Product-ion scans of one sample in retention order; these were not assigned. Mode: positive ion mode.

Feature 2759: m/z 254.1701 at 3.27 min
mass | Intensity (%)
136.080 | 100
119.052 | 24
91.057 | 14
165.061 | 5
123.045 | 5

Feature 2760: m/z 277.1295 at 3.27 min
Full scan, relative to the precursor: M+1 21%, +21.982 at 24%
mass | Intensity (%)
120.086 | 100
98.978 | 64
157.048 | 40
84.048 | 40
136.078 | 36
76.044 | 23
166.095 | 14
46.066 | 9
91.058 | 9
118.022 | 9
140.020 | 9
149.027 | 9
150.898 | 9
186.093 | 9
215.057 | 9
233.162 | 9
103.055 | 5
109.104 | 5
116.020 | 5
123.058 | 5
130.053 | 5
165.063 | 5

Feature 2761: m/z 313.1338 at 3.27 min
mass | Intensity (%)
91.057 | 100
98.978 | 50
104.056 | 50
136.064 | 50
166.919 | 50
251.059 | 50
275.741 | 50
72.078 | 25
103.024 | 25
111.081 | 25
113.136 | 25
115.062 | 25
120.090 | 25
121.002 | 25
126.883 | 25
138.112 | 25
140.093 | 25
149.024 | 25
153.005 | 25
154.841 | 25
157.052 | 25
171.793 | 25

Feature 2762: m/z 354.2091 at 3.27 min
mass | Intensity (%)
59.062 | 100
87.044 | 32
285.905 | 32
340.929 | 32
341.915 | 32
150.065 | 24
130.071 | 16
151.076 | 16
162.117 | 16
164.111 | 16
193.093 | 16
207.080 | 16
267.123 | 16
275.134 | 16
281.141 | 16
293.131 | 16
298.949 | 16
133.088 | 8
140.078 | 8
149.024 | 8
152.069 | 8
159.100 | 8

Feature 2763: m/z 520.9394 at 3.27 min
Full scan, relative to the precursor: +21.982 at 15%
mass | Intensity (%)
438.932 | 100
136.067 | 67
148.892 | 67
362.938 | 67
394.939 | 67
117.035 | 33
133.079 | 33
135.170 | 33
140.969 | 33
143.095 | 33
165.153 | 33
166.094 | 33
171.830 | 33
174.857 | 33
175.921 | 33
181.136 | 33
181.895 | 33
193.860 | 33
201.941 | 33
223.239 | 33
267.801 | 33
287.833 | 33

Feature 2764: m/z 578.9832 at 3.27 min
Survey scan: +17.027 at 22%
mass | Intensity (%)
338.985 | 100
496.983 | 60
104.993 | 40
420.991 | 40
430.925 | 40
432.800 | 40
493.974 | 40
134.961 | 20
135.824 | 20
145.953 | 20
147.059 | 20
172.115 | 20
172.902 | 20
178.175 | 20
178.869 | 20
187.963 | 20
191.180 | 20
194.849 | 20
199.213 | 20
256.966 | 20
257.283 | 20
262.922 | 20

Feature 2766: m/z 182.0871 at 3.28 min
mass | Intensity (%)
98.980 | 100
99.983 | 26
83.000 | 24
111.010 | 10
54.988 | 7
71.957 | 7
136.080 | 7
139.135 | 7
49.897 | 3
55.987 | 3
56.967 | 3
58.954 | 3
88.119 | 3
95.056 | 3
97.049 | 3
101.017 | 3
119.048 | 3
124.114 | 3
125.123 | 3
127.924 | 3
138.061 | 3
141.044 | 3

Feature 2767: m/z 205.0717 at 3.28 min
mass | Intensity (%)
85.016 | 100
159.062 | 51
102.042 | 41
116.018 | 31
131.065 | 31
46.065 | 20
54.986 | 20
58.997 | 20
98.976 | 20
99.980 | 20
150.955 | 20
43.047 | 10
44.051 | 10
56.049 | 10
57.978 | 10
68.051 | 10
69.060 | 10
76.022 | 10
80.893 | 10
84.044 | 10
86.996 | 10
102.968 | 10

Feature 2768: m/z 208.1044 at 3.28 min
mass | Intensity (%)
193.152 | 100
178.128 | 67
84.998 | 54
59.053 | 40
192.140 | 40
91.052 | 27
106.968 | 27
113.004 | 27
126.027 | 27
136.082 | 27
45.031 | 13
57.035 | 13
87.103 | 13
97.062 | 13
98.998 | 13
103.015 | 13
107.081 | 13
110.973 | 13
119.050 | 13
120.046 | 13
130.883 | 13
142.101 | 13

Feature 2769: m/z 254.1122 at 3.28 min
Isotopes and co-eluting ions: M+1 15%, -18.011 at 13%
mass | Intensity (%)
136.080 | 100
119.050 | 14
91.056 | 13
123.045 | 8
147.049 | 5
121.069 | 4
165.070 | 4

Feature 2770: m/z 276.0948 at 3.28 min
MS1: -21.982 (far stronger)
mass | Intensity (%)
136.082 | 100
119.048 | 40
234.199 | 40
49.907 | 20
69.014 | 20
81.070 | 20
84.046 | 20
85.069 | 20
91.058 | 20
98.976 | 20
110.110 | 20
153.154 | 20
172.887 | 20
176.789 | 20
213.032 | 20
238.861 | 20
239.761 | 20
240.824 | 20
252.929 | 20
261.807 | 20
171.033 | 17
174.123 | 17

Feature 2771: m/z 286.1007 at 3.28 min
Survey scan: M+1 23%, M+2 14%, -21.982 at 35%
mass | Intensity (%)
46.067 | 100
143.033 | 100
286.100 | 100
59.068 | 50
75.103 | 50
98.980 | 50
99.976 | 50
109.973 | 50
112.029 | 50
112.930 | 50
151.052 | 50
164.971 | 50
166.054 | 50
172.065 | 50
185.001 | 50
190.806 | 50
193.174 | 50
214.005 | 50
225.091 | 50
227.122 | 50
235.964 | 50
241.008 | 50

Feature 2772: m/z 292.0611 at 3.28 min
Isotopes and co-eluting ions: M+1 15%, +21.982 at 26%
mass | Intensity (%)
174.023 | 100
98.975 | 67
223.985 | 67
70.991 | 33
75.904 | 33
109.853 | 33
114.985 | 33
115.983 | 33
131.974 | 33
141.028 | 33
146.913 | 33
147.834 | 33
148.904 | 33
152.034 | 33
159.025 | 33
162.805 | 33
165.074 | 33
171.997 | 33
187.122 | 33
192.826 | 33
201.125 | 33
202.075 | 33

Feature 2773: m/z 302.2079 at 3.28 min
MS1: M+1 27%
mass | Intensity (%)
202.121 | 100
99.082 | 75
86.097 | 50
98.978 | 50
102.970 | 50
145.053 | 50
154.945 | 50
162.085 | 50
260.969 | 50
70.067 | 25
71.083 | 25
83.088 | 25
85.029 | 25
123.129 | 25
172.953 | 25
175.923 | 25
183.024 | 25
198.949 | 25
200.978 | 25
204.088 | 25
212.118 | 25
216.064 | 25

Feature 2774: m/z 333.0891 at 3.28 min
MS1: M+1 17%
mass | Intensity (%)
230.054 | 100
174.027 | 75
98.982 | 50
60.045 | 25
63.964 | 25
83.060 | 25
85.076 | 25
87.101 | 25
128.003 | 25
131.057 | 25
155.103 | 25
172.859 | 25
187.014 | 25
192.036 | 25
202.123 | 25
204.040 | 25
205.802 | 25
215.156 | 25
220.042 | 25
232.906 | 25
263.321 | 25
288.954 | 25

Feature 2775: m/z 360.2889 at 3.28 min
mass | Intensity (%)
85.030 | 100
163.154 | 29
283.200 | 29
181.162 | 19
214.962 | 19
258.963 | 19
60.083 | 10
81.072 | 10
83.090 | 10
98.982 | 10
111.084 | 10
157.018 | 10
171.119 | 10
179.076 | 10
219.240 | 10
232.975 | 10
256.812 | 10
257.994 | 10
259.314 | 10
260.975 | 10
326.077 | 10
327.856 | 10

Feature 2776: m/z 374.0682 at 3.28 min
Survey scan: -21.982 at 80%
mass | Intensity (%)
192.044 | 100
174.025 | 75
52.002 | 25
82.054 | 25
85.030 | 25
98.976 | 25
113.996 | 25
141.895 | 25
142.085 | 25
176.007 | 25
186.931 | 25
187.924 | 25
196.895 | 25
199.904 | 25
204.040 | 25
208.890 | 25
214.948 | 25
215.969 | 25
223.243 | 25
230.060 | 25
230.963 | 25
243.745 | 25

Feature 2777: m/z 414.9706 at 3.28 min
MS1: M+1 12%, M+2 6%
mass | Intensity (%)
256.972 | 100
154.048 | 12
279.186 | 12
321.676 | 12
61.929 | 6
84.921 | 6
85.077 | 6
85.950 | 6
94.878 | 6
122.076 | 6
122.966 | 6
135.031 | 6
136.062 | 6
143.120 | 6
152.043 | 6
160.194 | 6
188.065 | 6
200.918 | 6
204.176 | 6
219.867 | 6
241.115 | 6
250.174 | 6

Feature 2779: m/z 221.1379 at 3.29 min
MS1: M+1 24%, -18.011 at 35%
mass | Intensity (%)
67.098 | 100
70.069 | 100
103.054 | 100
122.956 | 100
123.084 | 100
136.062 | 100
208.068 | 100
139.034 | 86
140.030 | 86
142.972 | 86
144.865 | 86
146.084 | 86
147.016 | 86
148.983 | 86
151.169 | 86
152.947 | 86
153.842 | 86
154.902 | 86
158.892 | 86
159.210 | 86
165.014 | 86
165.865 | 86

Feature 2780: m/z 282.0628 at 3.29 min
mass | Intensity (%)
98.975 | 100
240.995 | 53
137.064 | 14
150.033 | 14
197.003 | 14
43.998 | 7
52.969 | 7
84.069 | 7
99.967 | 7
117.086 | 7
125.866 | 7
129.832 | 7
134.095 | 7
145.145 | 7
165.998 | 7
170.091 | 7
180.958 | 7
191.089 | 7
192.093 | 7
199.989 | 7
211.147 | 7
223.979 | 7

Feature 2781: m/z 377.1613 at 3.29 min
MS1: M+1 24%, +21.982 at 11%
mass | Intensity (%)
243.102 | 100
377.157 | 43
256.977 | 14
57.038 | 7
99.046 | 7
151.131 | 7
172.087 | 7
198.080 | 7
218.953 | 7
315.119 | 7
359.146 | 7
43.054 | 4
59.050 | 4
66.069 | 4
69.035 | 4
70.067 | 4
75.047 | 4
75.900 | 4
116.070 | 4
117.048 | 4
145.075 | 4
170.062 | 4

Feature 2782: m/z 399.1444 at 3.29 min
mass | Intensity (%)
256.972 | 100
399.148 | 35
340.936 | 21
98.977 | 14
236.945 | 14
243.091 | 14
285.897 | 14
312.912 | 14
377.168 | 14
56.986 | 7
85.104 | 7
106.844 | 7
111.054 | 7
129.058 | 7
141.994 | 7
151.179 | 7
152.918 | 7
172.119 | 7
178.186 | 7
180.988 | 7
206.937 | 7
214.971 | 7

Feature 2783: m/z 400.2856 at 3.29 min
mass | Intensity (%)
256.981 | 100
240.142 | 75
98.979 | 50
136.067 | 50
214.962 | 50
249.969 | 50
283.190 | 50
285.912 | 50
132.899 | 25
133.066 | 25
139.895 | 25
141.111 | 25
153.119 | 25
156.155 | 25
158.961 | 25
159.075 | 25
162.961 | 25
164.873 | 25
169.099 | 25
172.056 | 25
189.089 | 25
190.233 | 25

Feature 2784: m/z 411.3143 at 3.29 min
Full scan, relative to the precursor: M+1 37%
mass | Intensity (%)
243.091 | 100
270.297 | 100
368.277 | 100
123.092 | 50
124.835 | 50
126.939 | 50
128.010 | 50
128.954 | 50
139.093 | 50
142.162 | 50
144.125 | 50
145.874 | 50
148.157 | 50
148.981 | 50
154.171 | 50
155.115 | 50
159.918 | 50
172.130 | 50
174.975 | 50
176.873 | 50
237.755 | 50
241.025 | 50

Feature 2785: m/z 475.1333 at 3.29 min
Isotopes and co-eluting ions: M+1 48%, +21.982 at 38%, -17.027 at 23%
mass | Intensity (%)
256.972 | 100
341.066 | 52
415.123 | 52
59.062 | 35
68.980 | 35
71.080 | 35
167.088 | 35
243.876 | 35
316.753 | 35
325.900 | 35
355.093 | 35
388.896 | 35
414.974 | 35
52.007 | 17
133.098 | 17
140.020 | 17
170.062 | 17
172.163 | 17
174.108 | 17
176.948 | 17
181.952 | 17
187.870 | 17

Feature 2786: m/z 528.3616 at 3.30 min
mass | Intensity (%)
328.240 | 100
211.151 | 67
220.105 | 67
233.881 | 67
281.042 | 67
296.011 | 67
415.264 | 67
139.869 | 33
142.160 | 33
153.138 | 33
171.165 | 33
174.990 | 33
183.169 | 33
184.077 | 33
193.909 | 33
197.086 | 33
202.833 | 33
240.818 | 33
242.192 | 33
243.284 | 33
251.164 | 33
258.109 | 33

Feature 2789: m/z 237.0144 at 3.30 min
mass | Intensity (%)
125.074 | 100
98.976 | 34
124.067 | 14
155.001 | 14
45.032 | 7
59.051 | 7
61.093 | 7
70.900 | 7
82.065 | 7
90.994 | 7
99.085 | 7
108.051 | 7
120.081 | 7
176.109 | 7
218.234 | 7
219.124 | 7
154.856 | 6
157.050 | 6
157.814 | 6
158.059 | 6
158.981 | 6
163.111 | 6

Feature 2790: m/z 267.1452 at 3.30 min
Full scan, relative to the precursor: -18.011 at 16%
mass | Intensity (%)
120.084 | 100
84.047 | 7
98.983 | 7
125.075 | 7
136.069 | 7
41.049 | 3
53.021 | 3
71.087 | 3
91.057 | 3
103.059 | 3
130.056 | 3
137.051 | 3
150.053 | 3
151.053 | 3
155.126 | 3
183.887 | 3
184.841 | 3
185.005 | 3
193.021 | 3
193.232 | 3
219.195 | 3
225.232 | 3

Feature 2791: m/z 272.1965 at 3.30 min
mass | Intensity (%)
85.029 | 100
71.089 | 17
75.028 | 17
165.996 | 17
111.082 | 11
120.083 | 11
57.072 | 6
60.082 | 6
63.948 | 6
83.090 | 6
84.097 | 6
87.030 | 6
129.101 | 6
130.888 | 6
136.064 | 6
144.097 | 6
154.979 | 6
156.016 | 6
159.991 | 6
168.008 | 6
171.009 | 6
172.885 | 6

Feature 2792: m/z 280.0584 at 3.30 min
mass | Intensity (%)
150.033 | 100
149.031 | 81
202.055 | 26
57.071 | 16
262.200 | 16
85.031 | 11
101.062 | 11
121.029 | 11
198.056 | 11
201.062 | 11
58.045 | 5
65.036 | 5
86.905 | 5
93.999 | 5
98.980 | 5
108.081 | 5
109.108 | 5
137.993 | 5
148.065 | 5
151.135 | 5
154.028 | 5
162.122 | 5

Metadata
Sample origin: Homo sapiens
MS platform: ABI Sciex 6600 TripleTOF
This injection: genotype: wild type; strain: MCF-7; material: breast cancer cells; chromatography: Reversed phase; ACQUITY UPLC BEH Amide (100 x 2.1mm,1.7um); sample source: MCF-7 cell; treatment: Wild-type
Title: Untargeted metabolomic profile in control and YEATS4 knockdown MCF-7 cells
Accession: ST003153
